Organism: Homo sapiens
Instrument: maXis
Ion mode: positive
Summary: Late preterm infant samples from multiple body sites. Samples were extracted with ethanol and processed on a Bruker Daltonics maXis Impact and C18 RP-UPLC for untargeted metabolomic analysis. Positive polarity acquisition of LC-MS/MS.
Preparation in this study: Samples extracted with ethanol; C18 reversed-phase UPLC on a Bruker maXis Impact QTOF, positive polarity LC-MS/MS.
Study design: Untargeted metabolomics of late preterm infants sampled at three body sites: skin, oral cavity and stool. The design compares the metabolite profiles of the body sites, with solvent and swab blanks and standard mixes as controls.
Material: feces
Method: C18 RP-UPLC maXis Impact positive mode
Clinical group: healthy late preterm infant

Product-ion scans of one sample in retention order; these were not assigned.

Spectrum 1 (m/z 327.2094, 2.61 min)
89.062 100
133.089 35
134.092 5
177.119 13
307.156 7
325.169 18

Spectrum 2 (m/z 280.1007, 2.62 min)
92.052 37
93.057 5
95.063 5
108.047 60
109.051 4
110.063 5
122.074 8
124.090 100
125.075 4
125.093 8
156.015 48
186.038 13
204.049 60
205.051 6
213.119 18

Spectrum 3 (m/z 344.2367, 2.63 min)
89.062 80
105.036 94
106.040 10
133.089 49
134.094 7
163.079 100
164.084 8
177.118 9
327.208 9

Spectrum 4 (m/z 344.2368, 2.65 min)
89.062 20
105.036 100
106.039 6
133.089 16
163.080 90
164.081 13
177.116 4

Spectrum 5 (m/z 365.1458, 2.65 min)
105.035 6
215.027 4
305.164 34
306.168 5
347.174 6
363.172 100
365.147 28

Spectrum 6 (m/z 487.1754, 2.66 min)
209.084 43
301.080 100
302.083 19

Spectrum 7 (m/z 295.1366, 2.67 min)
88.042 4
91.057 6
103.057 4
120.084 100
121.068 9
121.087 8
130.069 8
172.080 5
175.091 19
180.106 20
182.064 5
190.091 5
200.076 16
235.114 7

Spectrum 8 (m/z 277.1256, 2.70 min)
91.057 9
92.053 36
95.063 6
103.058 5
108.047 66
110.063 6
120.083 9
121.068 9
122.074 7
124.090 100
125.092 5
147.096 5
156.015 53
172.080 9
175.091 9
182.064 8
186.038 11
200.076 16
204.049 60
213.119 21

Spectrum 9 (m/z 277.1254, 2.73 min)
91.056 25
92.052 33
95.089 5
103.057 6
105.037 5
108.047 57
110.063 8
120.083 7
121.068 8
122.075 10
123.085 5
124.090 100
125.075 4
129.074 4
130.071 4
147.095 7
156.015 47
157.069 8
172.078 9
175.091 14
182.065 12
186.040 7
200.076 14
204.048 45
213.119 16

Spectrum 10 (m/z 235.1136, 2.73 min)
91.057 55
98.977 14
103.058 30
105.038 6
116.988 17
120.083 75
121.086 8
130.069 100
131.074 8
134.998 5
144.085 42
147.121 7
151.081 6
172.078 12
175.090 8
197.019 7

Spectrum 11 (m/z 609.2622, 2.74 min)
120.084 18
175.091 9
180.107 87
181.110 8
200.075 11
217.103 4
235.114 67
236.117 11
260.098 24
261.103 4
263.109 5
277.126 13
295.136 100
296.139 15
317.119 6
337.114 7

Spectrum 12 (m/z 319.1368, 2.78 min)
91.056 5
97.043 17
103.056 7
120.085 5
121.068 41
122.071 5
130.069 37
131.053 12
135.084 7
144.084 16
149.063 8
150.067 6
158.101 5
163.081 6
170.099 8
171.098 9
187.128 21
190.091 42
191.093 5
199.091 20
213.107 13
227.088 8
231.119 40
232.120 4
241.104 16
259.114 100
260.118 12
301.124 9
